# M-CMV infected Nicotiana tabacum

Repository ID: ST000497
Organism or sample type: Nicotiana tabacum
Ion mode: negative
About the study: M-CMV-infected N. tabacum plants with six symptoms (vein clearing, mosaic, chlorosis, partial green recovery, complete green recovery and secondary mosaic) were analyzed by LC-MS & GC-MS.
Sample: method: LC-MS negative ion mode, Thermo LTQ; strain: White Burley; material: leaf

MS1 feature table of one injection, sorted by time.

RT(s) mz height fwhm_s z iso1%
71 274.0 4.8e2 4 - -
71 358.0 2.3e3 2 1 37
71 279.4 1.5e3 3 - -
71 317.2 7.2e2 8 - -
71 264.1 5.4e2 2 - -
72 222.0 1.5e3 3 - -
72 225.9 1.4e3 3 - -
73 285.7 1.1e3 2 - -
73 327.0 5.0e2 4 - -
74 150.1 3.6e3 6 - -
75 236.2 1.9e3 3 - -
75 629.4 5.9e2 2 1 40
75 288.0 5.4e2 4 - -
76 380.1 1.1e3 3 1 27
76 282.3 9.0e2 3 - -
76 419.2 7.2e2 5 1 37
76 342.0 6.6e2 5 - -
76 437.2 1.2e3 5 1 24
76 503.0 9.1e2 4 - -
76 418.1 5.9e2 5 - -
76 383.1 5.6e2 3 1 38
76 299.9 4.5e2 9 - -
77 373.3 5.7e2 4 - -
77 173.1 2.3e3 3 1 14
77 458.8 1.2e3 3 1 22
77 343.1 8.9e2 4 - -
77 319.5 6.5e2 5 - -
77 349.2 4.6e2 2 - -
78 360.1 5.6e2 4 - -
78 467.2 5.5e2 3 - -
78 208.0 3.7e3 2 - -
78 333.1 4.9e2 5 - -
79 323.1 6.1e2 3 - -
79 88.4 3.9e3 6 - -
79 170.1 2.0e3 4 - -
80 148.1 1.8e3 4 - -
80 353.0 1.2e3 3 1 24
80 341.1 6.2e2 2 - -
80 328.5 2.3e3 3 - -
80 285.2 1.5e3 2 1 29
